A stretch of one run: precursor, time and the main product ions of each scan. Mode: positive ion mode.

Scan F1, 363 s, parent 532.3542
• 487.2975  311
• 431.2346  864
• 375.1722  999

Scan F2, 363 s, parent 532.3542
• 487.2193  999
• 431.1880  230

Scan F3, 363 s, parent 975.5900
• 489.2212  270
• 488.3000  999
• 487.4130  805
• 433.2675  85
• 432.2729  390
• 431.2733  389
• 377.1567  88
• 376.1923  390
• 375.2578  529
• 320.1471  63
• 319.1389  109
• 263.1182  58

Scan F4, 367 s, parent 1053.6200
• 998.4471  82
• 997.4876  93
• 995.6166  999
• 994.5566  74
• 993.4920  48
• 567.3480  688
• 509.3336  776

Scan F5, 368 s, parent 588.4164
• 571.3170  967
• 570.3326  967
• 566.0610  110
• 565.2356  94
• 561.4354  240
• 553.4193  307
• 550.9043  104
• 547.0344  743
• 544.4673  154
• 535.6479  351
• 532.2055  143
• 531.3230  195
• 529.2964  234
• 528.4156  117
• 527.3416  193
• 526.0825  141
• 525.3579  129
• 521.9819  895
• 511.3475  141
• 495.2327  131
• 487.3412  999
• 480.9837  88
• 459.0992  126
• 448.2974  96
• 441.3909  89
• 431.3024  97
• 383.3230  156
• 197.1228  129

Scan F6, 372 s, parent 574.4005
• 565.7584  52
• 564.9274  60
• 558.3279  87
• 557.3342  331
• 556.4116  292
• 539.2900  153
• 530.3599  53
• 525.3240  162
• 519.2779  61
• 515.3846  73
• 507.7410  234
• 497.3955  83
• 495.4689  48
• 489.5210  43
• 488.3247  101
• 481.9539  208
• 481.1488  999
• 472.1989  63
• 468.3735  47
• 467.5345  58
• 466.9344  205
• 435.5073  48
• 384.3784  49
• 383.4559  92
• 363.3204  42
• 313.2610  42
• 211.1695  44
• 209.1892  55

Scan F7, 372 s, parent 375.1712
• 375.1719  576
• 319.1091  999
• 263.0466  455

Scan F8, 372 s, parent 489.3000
• 433.2400  118
• 377.1780  999
• 376.1756  543
• 375.1780  62
• 321.1143  123
• 320.1119  147

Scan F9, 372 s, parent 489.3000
• 433.2696  999
• 432.3196  370
• 431.4184  45
• 377.2029  110
• 376.1781  70

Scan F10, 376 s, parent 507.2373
• 498.7140  157
• 490.3565  159
• 489.4264  97
• 450.9980  72
• 449.2989  77
• 414.7472  999
• 406.3087  82
• 400.8893  77
• 400.0434  395

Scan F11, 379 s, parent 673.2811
• 673.2818  133
• 617.2188  683
• 561.1568  999
• 505.0939  226
• 387.1488  197
• 331.0858  174
• 198.9922  63

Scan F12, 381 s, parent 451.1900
• 433.3507  49
• 419.1727  479
• 418.1950  108
• 395.1713  55
• 245.0026  845
• 244.0158  719
• 243.0147  999
• 165.0942  43
• 149.0641  47
• 148.0274  50
• 147.0208  118

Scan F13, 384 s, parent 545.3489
• 545.3459  452
• 537.0127  126
• 529.8113  192
• 528.3735  412
• 527.2884  999
• 526.4006  264
• 513.0261  103
• 510.3969  68
• 509.2488  53
• 503.2625  63
• 502.3462  112
• 492.5118  101
• 491.8076  220
• 489.2975  120
• 488.0899  142
• 487.3179  468
• 485.1988  83
• 476.9576  60
• 461.0502  72
• 459.8092  60
• 456.8999  112
• 415.4001  116
• 399.2441  56
• 386.1256  113
• 385.3048  86
• 357.0582  111
• 346.1319  50
• 184.0884  327

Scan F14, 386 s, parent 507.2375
• 498.9699  999
• 490.1843  217
• 489.2922  542
• 451.4238  229
• 449.2833  469
• 447.3609  120
• 443.4886  41
• 442.7322  51
• 427.4347  90
• 423.0791  55
• 422.0819  64
• 421.3184  74
• 414.7787  148
• 409.4382  61
• 400.2576  230
• 323.2456  54
• 316.1893  51
• 274.2595  44
• 253.0975  93
• 191.1079  53

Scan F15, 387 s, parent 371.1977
• 315.1041  61
• 215.0289  999
• 211.0110  77
• 165.0119  76
• 158.9904  488
• 101.0263  49
• 83.0546  61

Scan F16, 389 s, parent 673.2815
• 673.2823  135
• 617.2192  679
• 561.1570  999
• 505.0941  225
• 387.1490  193
• 331.0861  170
• 198.9923  59

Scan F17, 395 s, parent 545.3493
• 536.7393  94
• 528.3271  344
• 527.3749  999
• 526.6875  247
• 513.3705  213
• 510.2918  45
• 509.1489  76
• 503.2918  70
• 489.1884  56
• 487.3145  240
• 486.4394  202
• 485.3126  209
• 477.3226  46
• 473.8909  910
• 469.3869  49
• 467.8759  153
• 457.2853  103
• 444.9860  48
• 424.0448  51
• 415.2827  64
• 407.4978  83
• 405.2789  125
• 377.1670  41
• 357.2327  84
• 353.3446  53
• 329.1573  46
• 185.0743  162
• 184.0383  727

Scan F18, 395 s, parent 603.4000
• 603.4041  91
• 221.1385  95
• 199.1253  57
• 177.1121  388
• 175.0956  46
• 155.0990  78
• 146.0938  49
• 134.0892  73
• 133.0859  999
• 131.0704  76
• 124.0806  149
• 102.0673  212

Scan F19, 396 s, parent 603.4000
• 545.3701  440
• 532.2079  999
• 526.5127  108
• 503.8678  169
• 503.1215  769
• 494.5867  51

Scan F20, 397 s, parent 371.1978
• 315.2218  67
• 215.0447  999
• 211.0932  63
• 165.0607  97
• 159.0550  492

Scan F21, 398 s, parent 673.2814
• 673.2820  140
• 617.2195  691
• 561.1575  999
• 505.0944  231
• 387.1493  203
• 331.0863  169
• 198.9924  62

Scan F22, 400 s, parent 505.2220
• 488.3049  56
• 449.0306  244
• 432.2373  195
• 385.1790  57
• 376.1742  205
• 375.1704  84
• 331.0858  568
• 275.0233  999
• 239.0459  134
• 175.0161  60
• 164.9199  41

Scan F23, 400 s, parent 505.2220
• 488.2651  999
• 487.2490  219
• 449.0348  170
• 275.0018  44

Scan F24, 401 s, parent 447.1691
• 430.3394  51
• 429.3554  60
• 392.0802  522
• 391.0838  999
• 336.1226  284
• 335.0577  423
• 280.0528  148
• 279.1044  247
• 272.1510  65
• 260.0438  55
• 258.9891  386
• 241.0642  59
• 223.9936  69
• 223.0543  197
• 216.1097  62
• 215.0692  133
• 210.1338  65
• 209.1000  92
• 176.9840  97
• 159.0662  47

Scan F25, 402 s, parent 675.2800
• 675.2809  142
• 619.2175  704
• 618.2230  108
• 563.1548  999
• 562.1603  165
• 561.1578  43
• 507.0918  208
• 389.1458  176
• 333.0832  142
• 200.9891  57

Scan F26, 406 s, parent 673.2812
• 673.2826  138
• 617.2194  694
• 561.1573  999
• 505.0944  225
• 387.1492  197
• 331.0862  170
• 198.9924  63

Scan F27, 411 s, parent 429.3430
• 411.2773  100
• 401.2904  90
• 371.2715  999
• 341.1734  50
• 318.7858  46
• 270.1335  154

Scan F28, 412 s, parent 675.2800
• 675.2812  142
• 619.2175  717
• 618.2228  109
• 563.1550  999
• 562.1605  172
• 561.1576  43
• 507.0918  218
• 506.0985  40
• 389.1461  182
• 333.0833  151
• 200.9893  54

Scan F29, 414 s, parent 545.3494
• 545.3443  999
• 539.0765  102
• 528.3475  252
• 527.3278  374
• 526.4523  124
• 513.2730  81
• 510.3618  85
• 509.3022  66
• 504.1556  61
• 502.9814  46
• 501.3716  92
• 499.2927  79
• 489.2409  70
• 487.3007  210
• 486.2482  787
• 485.2092  374
• 473.6874  336
• 467.3985  51
• 457.0656  72
• 455.3424  67
• 447.2070  62
• 441.1634  45
• 429.3009  49
• 415.2732  50
• 357.1904  47
• 355.3366  65
• 345.1412  56
• 316.6607  50

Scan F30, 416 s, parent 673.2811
• 673.2827  136
• 617.2195  699
• 561.1573  999
• 505.0944  221
• 387.1492  202
• 331.0862  167
• 198.9924  62

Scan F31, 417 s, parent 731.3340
• 716.1782  53
• 693.1512  48
• 675.1353  167
• 674.2989  50
• 673.2825  710
• 618.2233  101
• 617.2192  999
• 561.1574  559
• 387.1496  84
• 331.0916  40

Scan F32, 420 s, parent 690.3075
• 682.1543  115
• 681.2746  496
• 678.5773  50
• 673.4218  999
• 672.4971  590
• 671.5111  149
• 655.4812  155
• 654.5186  62
• 652.0834  67
• 647.4370  126
• 644.4854  46
• 632.4528  162
• 631.3324  574
• 630.3254  202
• 629.4502  105
• 613.4601  357
• 606.5120  58
• 602.4158  55
• 599.4166  59
• 591.4857  51
• 570.3639  51
• 560.3641  82
• 552.6656  46
• 505.3429  96
• 504.5981  68
• 485.2625  54
• 328.3391  51
• 305.2658  47

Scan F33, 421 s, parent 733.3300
• 724.7873  97
• 716.5427  349
• 715.4053  989
• 700.7150  52
• 695.1476  41
• 690.5591  57
• 689.1566  108
• 687.2928  92
• 677.4269  115
• 676.5780  58
• 675.3073  999
• 674.3202  431
• 673.3752  239
• 671.4662  63
• 659.3560  57
• 649.1811  44
• 645.6320  67
• 643.6842  43
• 635.2293  62
• 634.0872  54
• 602.5948  62
• 565.4943  51
• 561.3312  61
• 547.4041  261
• 361.1281  56
• 353.2892  57
• 309.1713  41
• 175.1288  53

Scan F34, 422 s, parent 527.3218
• 510.1802  999
• 454.1177  445
• 398.1287  484
• 191.1232  564

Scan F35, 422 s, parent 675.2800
• 675.2800  145
• 619.2173  705
• 618.2228  89
• 563.1547  999
• 562.1600  147
• 507.0915  214
• 389.1458  172
• 333.0830  146
• 200.9892  54

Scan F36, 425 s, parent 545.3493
• 536.2551  93
• 528.3686  407
• 527.5013  999
• 526.7687  311
• 516.4302  153
• 513.3763  173
• 510.3278  151
• 509.1736  233
• 501.5016  164
• 489.1823  174
• 487.3428  328
• 486.5933  228
• 485.3808  565
• 484.7110  158
• 473.3420  97
• 471.3205  175
• 441.2781  243
• 429.4508  96
• 428.4488  97
• 415.1191  168
• 413.3087  103
• 401.3163  147
• 387.2427  120
• 385.3839  112
• 357.0700  197
• 345.2677  118
• 291.2779  212
• 210.9673  92

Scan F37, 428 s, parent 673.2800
• 617.2188  666
• 561.1569  999
• 505.0938  214
• 387.1495  193
• 331.0860  173
• 198.9923  60

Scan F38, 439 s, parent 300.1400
• 283.8836  55
• 283.1295  999
• 282.1640  574
• 270.2716  40
• 258.2608  80
• 255.1312  91
• 254.2947  178
• 242.2401  49
• 240.1525  155
• 229.1065  52
• 228.2815  83
• 226.2010  78
• 225.1481  53
• 214.9472  45
• 211.9117  49
• 173.1879  78
• 168.1259  81
• 149.1347  59

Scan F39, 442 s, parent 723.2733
• 723.2752  56
• 667.2119  100
• 611.1489  57
• 437.1410  633
• 423.1252  58
• 381.0784  99
• 367.0627  999
• 311.0001  293
• 245.0938  154
• 189.0312  62

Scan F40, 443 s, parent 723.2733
• 667.1984  999
• 611.1108  49
• 437.1227  205
• 423.1036  87
• 367.0256  237

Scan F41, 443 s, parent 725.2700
• 725.2729  61
• 669.2101  101
• 613.1470  65
• 439.1381  638
• 438.1445  131
• 437.1409  98
• 425.1224  55
• 383.0756  101
• 369.0597  999
• 368.0660  175
• 367.0628  210
• 312.9971  310
• 312.0034  43
• 311.0003  74
• 250.9816  40
• 245.0937  182
• 189.0311  83

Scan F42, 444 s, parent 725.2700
• 669.1840  999
• 668.2664  264
• 613.0973  50
• 439.1027  196
• 438.1503  42
• 425.1176  77
• 369.0388  213
• 368.0759  44
• 367.0308  44

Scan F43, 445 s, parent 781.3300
• 764.5018  102
• 763.3393  118
• 738.4363  52
• 723.3249  999
• 721.4956  61
• 639.2889  42

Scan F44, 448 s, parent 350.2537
• 332.3079  47
• 218.1765  870
• 171.1354  999
• 144.1588  60
• 143.0867  60

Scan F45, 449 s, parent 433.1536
• 377.1072  999
• 335.1970  440
• 321.0577  307
• 279.1103  303
• 271.2134  70
• 245.0096  106
• 223.0695  109
• 215.1668  116

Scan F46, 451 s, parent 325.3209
• 308.2527  55
• 307.2034  972
• 293.3333  78
• 289.2405  178
• 285.2246  122
• 283.3206  63
• 279.2618  156
• 269.1942  111
• 268.0002  40
• 267.1511  999
• 266.1553  97
• 265.1541  190
• 263.1064  97
• 255.0616  55
• 253.2042  65
• 251.1992  50
• 247.2080  57
• 237.1356  82
• 209.1300  71
• 207.1429  49
• 193.1082  82
• 167.1643  67
• 137.1143  69
• 123.1129  78
• 115.1547  71
• 111.0860  59
• 109.0836  58

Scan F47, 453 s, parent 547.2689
• 530.3818  538
• 529.4631  727
• 528.4811  48
• 511.4228  99
• 503.3430  48
• 491.3360  999
• 489.3546  108
• 487.4789  176
• 462.4468  50
• 319.2271  61
• 284.1358  43
• 237.2722  57

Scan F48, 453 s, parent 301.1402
• 301.1430  999
• 283.2065  14

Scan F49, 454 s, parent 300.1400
• 283.1884  187
• 282.1972  158
• 268.2274  429
• 90.0777  999

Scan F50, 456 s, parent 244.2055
• 227.1405  531
• 226.2341  999
• 216.0486  82
• 211.9804  104
• 209.1808  76
• 202.1505  181
• 186.0323  42
• 185.0830  137
• 184.1028  64
• 183.0486  56
• 181.1853  118
• 163.0636  58
• 137.1188  90
• 123.9498  55
• 123.1491  63
• 100.0304  54
• 83.0747  388

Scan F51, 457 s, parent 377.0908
• 359.1646  128
• 321.0255  999
• 279.1048  419
• 223.1328  85
• 215.1584  83
• 195.1089  92

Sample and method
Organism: Homo sapiens
Mass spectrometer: LTQ Velos ETD
Study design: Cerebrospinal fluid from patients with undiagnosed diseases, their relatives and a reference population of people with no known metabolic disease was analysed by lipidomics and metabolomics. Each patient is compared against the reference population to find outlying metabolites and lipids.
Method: LC-MS/MS lipidomics, positive mode
Material: cerebrospinal fluid
Clinical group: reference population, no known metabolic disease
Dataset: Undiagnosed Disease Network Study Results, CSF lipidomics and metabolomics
